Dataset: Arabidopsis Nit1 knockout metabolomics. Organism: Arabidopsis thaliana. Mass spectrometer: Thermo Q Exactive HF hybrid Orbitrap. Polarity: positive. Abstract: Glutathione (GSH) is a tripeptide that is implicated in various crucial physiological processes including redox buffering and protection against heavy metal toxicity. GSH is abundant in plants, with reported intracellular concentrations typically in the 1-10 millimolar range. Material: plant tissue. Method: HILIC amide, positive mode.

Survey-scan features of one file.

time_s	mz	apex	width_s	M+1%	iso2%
522	296.1344	1.2e6	3	-	-
522	277.1033	1.1e6	3	-	-
522	219.0979	1.1e6	3	-	-
522	98.0602	9.6e5	7	-	-
523	214.0593	6.3e6	4	-	-
523	177.1002	5.5e6	4	-	-
523	229.1298	3.6e6	4	-	-
523	321.1772	3.4e6	3	15	-
523	280.0853	5.0e6	4	13	-
523	142.0977	1.9e6	4	-	-
523	373.1816	1.6e6	3	-	-
523	232.1198	1.1e6	7	-	-
523	218.0663	1.0e6	4	-	-
523	441.1552	9.7e5	3	-	-
523	232.2022	3.7e6	2	-	-
523	141.0005	1.9e6	7	-	-
523	256.1295	1.3e6	9	-	-
523	288.2033	1.2e6	3	-	-
523	198.0970	1.0e6	6	-	-
523	185.1649	1.0e6	2	-	-
524	280.1439	2.4e6	3	41	-
524	102.1279	9.3e5	9	-	-
524	118.0864	2.6e6	17	-	-
524	261.1561	1.3e6	2	-	-
524	456.1631	1.1e6	2	-	-
524	76.0394	1.0e6	5	-	-
525	74.0965	2.7e6	17	-	-
525	275.1717	1.8e6	4	7	-
525	391.1593	1.2e6	3	-	-
525	315.1012	1.0e6	4	-	-
525	158.0272	5.9e6	7	6	6
525	171.1494	5.5e6	3	10	-
525	202.1665	2.5e6	3	-	-
525	189.1732	2.0e6	3	-	-
526	244.2023	7.1e6	3	13	-
526	301.1696	3.5e6	3	17	-
526	74.0602	9.9e5	6	-	-
526	277.1874	4.9e6	3	12	-
526	282.1187	3.5e6	3	9	-
526	252.1081	3.1e6	3	11	-
526	164.0920	2.9e6	3	-	-
526	246.0612	2.2e6	5	15	-
526	425.1165	1.9e6	2	-	-
526	90.0551	1.8e6	11	-	-
526	277.1397	1.8e6	3	-	-
526	431.1196	1.6e6	3	-	-
526	124.0871	1.6e6	3	-	-
526	234.0976	1.5e6	2	-	-
526	389.1560	1.4e6	2	-	-
526	291.1193	1.3e6	2	-	-
526	279.1686	1.2e6	2	-	-
526	114.1027	1.1e6	3	-	-
526	238.0453	1.1e6	3	-	-
526	198.0529	9.1e5	3	-	-
527	88.0758	6.2e6	11	5	-
527	309.1296	4.4e6	2	12	-
527	221.1135	3.8e6	2	-	-
527	280.1031	2.0e6	1	-	-
527	132.0479	1.1e6	6	-	-
527	333.1772	9.8e5	2	-	-
527	428.0984	9.6e5	1	-	-
527	204.1477	1.1e6	1	-	-
528	72.0809	8.3e6	1	-	-
528	524.5216	7.5e6	3	-	-
528	577.4693	1.2e6	3	-	-
528	476.3074	9.4e5	2	-	-
529	129.8857	1.2e6	2	-	-
529	97.0762	6.4e6	5	-	-
529	115.0997	3.3e6	4	-	-
529	129.3274	2.9e6	2	-	-
529	360.1505	2.7e6	11	-	-
529	130.7185	2.0e6	6	-	-
530	132.9680	2.9e6	4	-	-
530	130.3250	2.3e6	3	-	-
530	130.7162	2.2e6	4	-	-
530	131.5440	2.1e6	4	-	-
530	153.1113	1.3e6	3	-	-
530	73.0637	1.3e6	6	-	-
530	248.2084	1.9e6	7	-	-
530	299.2250	1.3e6	5	-	-
531	173.0212	2.2e6	4	-	-
531	162.0762	1.9e6	7	-	-
531	66.0684	7.2e6	2	-	-
531	98.9843	1.1e6	4	-	-
532	131.5417	2.0e6	5	-	-
532	263.0337	1.1e6	2	-	-
532	131.1036	3.6e6	3	-	-
532	131.1434	1.9e6	6	-	-
533	333.2726	6.8e6	3	13	-
533	131.1392	5.4e6	6	-	-
533	261.2514	4.2e6	6	-	-
533	297.2280	4.1e6	6	-	-
533	131.1164	3.8e6	3	-	-
533	163.1330	2.6e6	32	-	-
533	130.3269	1.8e6	3	-	-
533	204.1478	1.5e6	7	-	-
533	102.1279	1.2e6	12	-	-
533	84.0445	2.8e6	6	-	-
533	180.0869	1.7e6	7	-	-
533	478.1930	9.2e5	2	-	-
